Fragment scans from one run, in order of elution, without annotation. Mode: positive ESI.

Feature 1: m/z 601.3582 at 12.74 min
SMALL (below 15%) | 133.090,221.144,232.122,276.162,301.843,524.631,552.583,586.684,593.042,593.179,594.073,595.363,597.075,598.639,598.744,599.743
LARGE (above 50% of base peak) | 601.358

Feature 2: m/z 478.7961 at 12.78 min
SMALL (below 15%) | 73.064,117.092,124.080,133.085,135.100,146.094,155.097,177.112,190.121,199.121,221.139,243.150,265.166,280.176,294.843,309.195,323.861,333.028,338.877,342.969,353.221,367.897,375.740,397.245,398.253,405.818,439.249
LARGE (above 50% of base peak) | 478.796

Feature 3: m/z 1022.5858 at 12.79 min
SMALL (below 15%) | 769.752,987.463,1017.550,1017.596,1019.142,1019.954,1020.875,1020.984
LARGE (above 50% of base peak) | 1022.588

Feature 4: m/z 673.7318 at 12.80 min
SMALL (below 15%) | 87.042,89.058,133.086,144.076,166.093,177.111,188.104,240.183,243.149,276.160,309.188,331.205,355.207,397.251,505.868,573.851,653.379,653.405,654.869,661.041,664.134,667.377,667.718,668.057,668.567,669.182,671.046
LARGE (above 50% of base peak) | 673.735

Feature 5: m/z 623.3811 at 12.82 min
SMALL (below 15%) | 81.035,133.084,177.114,178.117,179.129,212.135,220.132,221.137,243.149,265.163,287.173,353.226,358.886,397.230,419.248,500.283,507.312,551.333,581.780,591.364,607.641,621.368,621.444
LARGE (above 50% of base peak) | 623.379

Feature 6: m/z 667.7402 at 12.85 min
SMALL (below 15%) | 89.062,133.085,134.089,155.100,168.107,177.112,190.120,221.141,243.153,265.166,287.175,298.196,353.218,354.219,375.221,441.273,455.953,506.306,529.820,530.076,549.317,551.840,588.023,596.380,653.063,664.221,665.293
LARGE (above 50% of base peak) | 667.740

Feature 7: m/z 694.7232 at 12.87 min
SMALL (below 15%) | 80.049,89.060,263.801,365.867,522.794,542.306,606.341,673.370,674.725,675.058,675.402,680.037,680.369,680.578,687.749,690.057,692.313,692.422,692.683,692.771,692.929
LARGE (above 50% of base peak) | 694.722

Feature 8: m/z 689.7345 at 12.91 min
SMALL (below 15%) | 89.060,107.085,199.118,254.149,255.144,364.205,606.360,625.039,639.778,650.789,672.956,675.026,675.404,676.612
LARGE (above 50% of base peak) | 689.734

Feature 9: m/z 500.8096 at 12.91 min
SMALL (below 15%) | 73.058,80.055,124.080,133.086,168.113,169.179,177.115,191.120,199.122,221.139,235.811,236.151,243.152,265.162,287.176,294.854,309.191,353.717,397.245,411.923,426.933,441.272,441.772,485.309,485.963,492.693
LARGE (above 50% of base peak) | 500.810

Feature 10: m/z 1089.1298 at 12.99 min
SMALL (below 15%) | 177.110,947.333,1087.376
LARGE (above 50% of base peak) | 1089.129

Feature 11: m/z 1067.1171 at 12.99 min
SMALL (below 15%) | 1037.183,1064.967
LARGE (above 50% of base peak) | 1067.115

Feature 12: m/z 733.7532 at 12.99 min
SMALL (below 15%) | 83.048,652.454,674.069,709.313,719.069,726.492,731.446,732.139
LARGE (above 50% of base peak) | 733.753

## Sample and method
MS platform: 6545 Q-TOF LC/MS
Preparation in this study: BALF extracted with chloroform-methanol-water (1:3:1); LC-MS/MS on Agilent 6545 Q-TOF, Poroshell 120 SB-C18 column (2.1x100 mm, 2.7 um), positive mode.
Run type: pooled QC
Title: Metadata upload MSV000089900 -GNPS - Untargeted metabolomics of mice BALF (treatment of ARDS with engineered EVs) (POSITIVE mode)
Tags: BALF, Mouse, ARDS, Extracellular vesicles
